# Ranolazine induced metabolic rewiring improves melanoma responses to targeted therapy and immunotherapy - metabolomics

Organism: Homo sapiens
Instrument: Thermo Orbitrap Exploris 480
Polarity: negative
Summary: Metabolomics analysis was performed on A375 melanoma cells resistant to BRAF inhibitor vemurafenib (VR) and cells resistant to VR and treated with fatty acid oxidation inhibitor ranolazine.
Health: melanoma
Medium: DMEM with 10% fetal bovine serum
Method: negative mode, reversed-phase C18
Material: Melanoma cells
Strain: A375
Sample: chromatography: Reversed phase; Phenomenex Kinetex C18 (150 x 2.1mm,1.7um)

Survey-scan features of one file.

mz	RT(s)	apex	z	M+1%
473.385	172	6.4e5	1	16
97.323	172	6.3e5	-	-
73.283	172	5.7e5	-	-
736.529	172	5.7e5	1	36
728.524	172	5.2e5	1	56
194.049	172	5.1e5	-	-
738.508	172	5.0e5	-	-
609.510	172	4.7e5	1	34
407.266	172	4.6e5	-	-
627.521	172	4.3e5	1	22
742.539	172	3.6e5	1	44
534.355	172	3.5e5	-	-
788.524	172	3.5e5	1	68
449.258	172	3.5e5	-	-
702.508	172	3.3e5	1	40
85.171	172	3.1e5	-	-
762.544	172	3.1e5	1	44
655.534	172	2.9e5	-	-
433.332	172	2.5e5	-	-
762.508	172	2.5e5	-	-
611.384	172	2.4e5	-	-
91.312	172	2.4e5	-	-
611.329	172	2.4e5	-	-
698.513	172	2.2e5	-	-
794.561	172	2.1e5	-	-
288.073	172	1.7e5	-	-
93.819	172	1.6e5	-	-
752.524	172	1.5e5	-	-
716.521	172	1.4e5	1	64
667.533	172	1.4e5	-	-
618.485	172	1.4e5	-	-
85.283	172	1.4e5	-	-
215.092	172	1.3e5	-	-
97.322	172	1.3e5	-	-
778.539	172	1.3e5	-	-
701.539	172	1.3e5	-	-
82.946	172	1.3e5	-	-
551.363	172	1.2e5	-	-
533.334	172	1.1e5	-	-
201.113	172	6.9e4	-	-
803.662	172	3.3e5	1	70
785.670	172	2.8e5	-	-
392.265	172	1.8e5	-	-
368.254	172	9.3e4	-	-
736.493	172	3.5e5	1	69
845.618	172	2.8e5	1	67
712.493	172	2.5e5	-	-
672.497	172	2.1e5	-	-
339.327	172	2.0e5	-	-
701.503	172	1.7e5	-	-
168.034	172	1.4e5	-	-
83.170	172	1.3e5	-	-
431.316	172	1.3e5	-	-
761.535	172	1.2e5	-	-
901.572	172	1.1e5	-	-
341.197	172	8.5e4	-	-
84.947	172	7.7e4	-	-
533.352	173	7.0e5	-	-
724.519	173	4.8e5	-	-
688.492	173	4.6e5	1	47
793.558	173	4.1e5	-	-
701.594	173	3.4e5	-	-
617.482	173	2.5e5	-	-
93.819	173	1.3e5	-	-
656.537	173	1.2e5	-	-
257.103	173	8.7e4	-	-
91.811	173	7.4e4	-	-
899.565	173	4.6e5	-	-
739.512	173	2.9e5	-	-
80.280	173	2.0e5	-	-
373.279	173	1.8e5	-	-
669.604	173	1.7e5	-	-
594.375	173	1.5e5	-	-
763.512	173	1.5e5	-	-
487.400	173	1.3e5	-	-
687.578	173	1.3e5	-	-
847.534	173	1.3e5	-	-
126.965	173	1.2e5	-	-
776.524	173	1.2e5	-	-
599.526	173	1.0e5	-	-
80.391	173	8.8e4	-	-
786.508	173	8.8e4	-	-
786.673	173	1.6e5	-	-
393.301	173	1.0e5	-	-
635.526	173	1.4e5	-	-
884.538	174	1.0e5	-	-
305.249	174	3.8e5	-	-
900.569	174	2.2e5	-	-
812.546	174	1.5e5	-	-
68.996	174	1.3e5	-	-
159.066	174	1.2e5	-	-
389.341	174	1.0e5	-	-
451.291	174	7.7e4	-	-
231.087	174	7.5e4	-	-
257.139	174	7.5e4	-	-
273.134	174	7.4e4	-	-
125.900	174	6.7e4	-	-
227.401	174	5.8e5	-	-
810.529	174	2.8e5	-	-
266.151	174	1.1e5	-	-
240.077	174	6.5e4	-	-
239.060	174	6.0e4	-	-
119.035	174	5.4e4	-	-
425.186	174	6.8e4	-	-
97.327	174	6.5e4	-	-
213.077	174	6.2e4	-	-
327.254	175	1.7e5	-	-
118.918	175	6.1e4	-	-
173.082	175	6.1e4	-	-
271.228	175	6.1e4	-	-
520.394	175	1.7e5	-	-
152.002	175	9.9e4	-	-
248.080	175	9.3e4	-	-
187.061	175	8.0e4	-	-
97.574	175	5.4e4	-	-
267.233	176	6.4e5	1	19
429.213	176	5.8e5	1	19
677.550	176	5.3e5	1	49
427.200	176	3.4e5	-	-
597.510	176	2.8e5	1	32
431.201	176	2.3e5	-	-
597.528	176	1.3e5	-	-
171.139	176	1.1e5	-	-
655.456	176	1.1e5	-	-
755.526	176	9.4e4	-	-
78.919	176	9.4e4	-	-
421.148	176	9.4e4	-	-
137.987	176	9.1e4	-	-
469.283	176	8.9e4	-	-
461.204	176	8.7e4	-	-
823.645	176	8.4e4	-	-
269.249	176	8.3e4	-	-
161.046	176	8.1e4	-	-
133.992	176	7.0e4	-	-
833.518	176	6.7e4	-	-
563.249	176	6.7e4	-	-
271.119	176	6.6e4	-	-
454.274	176	6.0e4	-	-
478.294	176	5.6e4	-	-
457.226	176	2.0e5	-	-
680.550	176	1.3e5	-	-
381.338	176	9.9e4	-	-
128.035	176	8.3e4	-	-
839.563	176	8.0e4	-	-
185.082	176	6.6e4	-	-
115.051	176	5.9e4	-	-
243.124	176	5.2e4	-	-
759.519	176	4.8e5	-	-
537.384	176	3.7e5	-	-
441.263	176	3.0e5	-	-
470.261	176	2.8e5	-	-
653.459	176	2.0e5	-	-
569.329	176	2.0e5	1	46
377.290	176	1.7e5	-	-
145.051	176	1.6e5	-	-
443.259	176	1.4e5	-	-
707.487	176	1.4e5	-	-
103.004	176	1.2e5	-	-
135.971	176	1.1e5	-	-
455.211	176	1.0e5	-	-
187.098	176	1.0e5	-	-
729.527	176	9.7e4	-	-
822.650	176	9.5e4	-	-
172.958	176	9.0e4	-	-
513.355	176	9.0e4	-	-
256.997	176	8.9e4	-	-
73.030	176	8.2e4	-	-
81.501	176	7.6e4	-	-
731.437	176	7.4e4	-	-
97.327	176	7.4e4	-	-
78.986	176	7.3e4	-	-
259.013	176	7.2e4	-	-
612.385	176	6.7e4	-	-
160.937	176	5.9e4	-	-
194.906	176	5.8e4	-	-
273.098	176	5.8e4	-	-
642.576	176	5.2e4	-	-
217.854	176	5.2e4	-	-
392.265	177	2.4e5	-	-
114.020	177	1.8e5	-	-
75.009	177	1.3e5	-	-
403.325	177	1.2e5	-	-
143.071	177	1.1e5	-	-
98.025	177	8.0e4	-	-
417.156	177	8.0e4	-	-
201.958	177	6.7e4	-	-
369.258	177	6.3e4	-	-
200.986	177	6.1e4	-	-
229.108	177	5.8e4	-	-
125.900	177	5.6e4	-	-
142.020	177	7.4e4	-	-
329.288	177	1.4e5	-	-
143.108	177	8.9e4	-	-
401.291	177	3.6e5	1	21
393.260	177	3.1e5	1	26
171.103	177	1.3e5	-	-
641.573	177	9.0e4	-	-
708.491	177	8.4e4	-	-
97.328	177	7.0e4	-	-
166.994	178	1.4e5	-	-
585.360	178	7.6e4	-	-
536.407	178	6.1e4	-	-
160.911	178	5.2e4	-	-
85.030	178	5.1e4	-	-
305.249	179	3.6e5	1	20
127.001	179	2.9e5	-	-
243.087	179	6.0e4	-	-
311.296	179	2.3e5	1	25
106.041	179	1.5e5	-	-
661.560	179	1.5e5	1	35
399.252	179	8.8e4	-	-
538.377	179	7.8e4	-	-
199.170	179	6.2e4	-	-
91.312	179	5.3e4	-	-
661.542	179	1.5e5	1	42
805.657	179	5.1e4	-	-
672.497	180	6.6e4	-	-
743.524	180	5.2e4	-	-
175.080	180	5.2e4	-	-
442.266	180	7.8e4	-	-
98.619	180	5.7e4	-	-
875.566	180	1.5e5	-	-
389.325	180	2.9e5	-	-
97.323	180	1.5e5	-	-
821.647	180	1.2e5	-	-
80.917	180	9.4e4	-	-
851.557	180	8.5e4	-	-
91.312	180	7.2e4	-	-
392.318	180	7.2e4	-	-
461.203	180	5.6e4	-	-
449.258	180	5.4e4	-	-
227.401	181	3.1e5	-	-
669.299	181	7.6e4	-	-
539.326	181	5.6e4	-	-
458.229	181	5.6e4	-	-
185.082	181	5.1e4	-	-
140.986	181	7.9e4	-	-
309.174	181	5.4e4	-	-
849.550	181	5.9e5	-	-
221.121	181	4.5e5	-	-
876.569	181	1.1e5	-	-
179.056	181	6.3e4	-	-
337.311	181	5.4e4	-	-
143.035	181	5.3e4	-	-
112.986	181	6.6e5	-	-
341.270	181	2.0e5	1	32
367.270	181	1.1e5	-	-
705.572	181	9.8e4	-	-
487.268	181	7.4e4	-	-
137.941	181	7.2e4	-	-
366.222	181	6.7e4	-	-
134.897	181	6.3e4	-	-
611.329	181	6.1e4	-	-
243.160	181	5.3e4	-	-
398.258	181	5.3e4	-	-
201.957	181	5.1e4	-	-
97.328	182	6.7e4	-	-
850.553	182	2.9e5	-	-
535.403	182	1.0e5	1	37
325.079	182	7.5e4	-	-
182.989	183	6.2e4	-	-
155.002	183	3.4e5	-	-
741.331	183	1.1e5	1	74
430.215	183	6.1e4	-	-
659.372	183	4.2e5	1	47
669.401	183	1.5e5	1	50
687.394	183	1.1e5	-	-
916.591	183	6.4e4	-	-
257.140	183	5.3e4	-	-
159.030	183	5.2e4	-	-
357.280	183	2.3e5	1	24
128.010	184	5.0e5	-	-
143.991	184	1.0e5	-	-
160.937	184	6.1e4	-	-
100.004	184	5.3e4	-	-
686.391	184	2.1e5	-	-
467.314	184	1.4e5	-	-
468.282	184	1.2e5	-	-
491.359	184	8.2e4	-	-
774.529	184	7.4e4	-	-
443.211	184	7.1e4	-	-
662.373	184	6.9e4	-	-
424.274	184	6.1e4	-	-
113.024	184	5.9e4	-	-
215.051	184	5.7e4	-	-
688.581	184	5.4e4	-	-
65.170	185	8.0e4	-	-
599.526	185	4.8e5	1	36
513.365	185	6.5e4	-	-
823.645	185	6.3e4	-	-
118.918	185	5.6e4	-	-
242.176	185	1.8e5	-	-
879.636	185	1.2e5	1	75
789.592	185	8.9e4	1	63
588.528	185	8.0e4	-	-
515.282	185	6.2e4	-	-
125.900	185	5.2e4	-	-
729.626	185	6.8e5	1	54
417.340	185	6.5e5	1	29
275.054	185	5.4e5	-	-
135.895	185	4.7e5	-	-
533.455	185	3.7e5	1	37
301.238	185	3.6e5	1	19
65.059	185	3.5e5	-	-
180.034	185	3.1e5	-	-
495.318	185	3.0e5	1	29
161.914	185	2.6e5	-	-
397.254	185	2.5e5	-	-
291.210	185	2.3e5	1	20
277.051	185	2.0e5	-	-
323.220	185	1.9e5	-	-
561.438	185	1.8e5	-	-
132.900	185	1.8e5	-	-
137.892	185	1.7e5	-	-
340.210	185	1.5e5	-	-
355.158	185	1.4e5	-	-
317.251	185	1.2e5	-	-
393.295	185	1.1e5	-	-
65.170	185	1.1e5	-	-
807.603	185	1.0e5	1	58
65.057	185	1.0e5	-	-
309.174	185	6.7e4	-	-
68.171	185	6.6e4	-	-
315.189	185	6.5e4	-	-
897.813	185	6.3e4	1	63
614.358	186	3.5e5	-	-
227.401	186	2.6e5	-	-
313.192	186	2.1e5	-	-
256.233	186	2.1e5	-	-
392.284	186	1.6e5	-	-
797.534	186	1.0e5	-	-
259.119	186	7.5e4	-	-
315.254	186	7.4e4	-	-
302.073	186	5.9e4	-	-
160.937	186	5.3e4	-	-
864.570	186	5.2e4	-	-
397.281	186	5.1e4	-	-
243.160	186	5.1e4	-	-
319.264	186	6.2e4	-	-
367.255	186	6.0e4	-	-
680.478	187	1.1e5	-	-
615.360	187	1.0e5	-	-
276.054	187	5.8e4	-	-
153.869	187	5.1e4	-	-
367.269	187	8.3e4	-	-
421.148	187	8.1e4	-	-
562.440	187	6.9e4	-	-
171.048	187	5.6e4	-	-
93.001	187	5.5e4	-	-
389.326	187	1.4e5	-	-
199.170	187	5.7e4	-	-
259.082	187	5.2e4	-	-
704.569	188	1.8e5	-	-
537.489	188	9.6e4	1	29
84.009	188	8.6e4	-	-
446.170	188	8.1e4	-	-
377.237	188	2.8e5	1	23
611.526	188	1.3e5	1	49
755.641	188	1.2e5	1	54
118.970	188	7.0e4	-	-
521.334	188	6.1e4	-	-
443.356	188	5.9e4	-	-
339.207	188	5.9e4	-	-
579.357	188	5.5e4	-	-
239.060	188	5.1e4	-	-
639.557	188	3.5e5	1	43
363.252	188	1.5e5	-	-
97.328	188	6.1e4	-	-
596.348	189	1.3e5	-	-
317.225	189	1.0e5	-	-
572.481	189	9.4e4	1	43
146.966	189	7.1e4	-	-
222.125	189	5.5e4	-	-
65.015	190	5.7e5	-	-
145.052	190	5.2e5	-	-
131.036	190	2.7e5	-	-
157.051	190	1.9e5	-	-
66.010	190	1.0e5	-	-
96.009	190	7.4e4	-	-
136.991	190	5.1e4	-	-
92.928	190	6.7e4	-	-
112.986	191	6.4e5	-	-
115.004	191	6.9e4	-	-
231.087	191	5.1e4	-	-
417.303	191	1.4e5	-	-
403.324	191	8.2e4	-	-
104.331	191	5.4e4	-	-
157.051	191	2.1e5	-	-
171.067	191	1.3e5	-	-
420.296	191	1.2e5	-	-
98.320	191	5.0e4	-	-
112.986	192	6.8e5	-	-
366.222	192	6.2e4	-	-
83.058	192	2.1e5	-	-
307.264	192	2.0e5	1	19
367.270	193	5.6e4	-	-
112.986	193	5.5e5	-	-
417.205	193	1.3e5	-	-
116.926	193	1.2e5	-	-
118.918	193	5.3e4	-	-
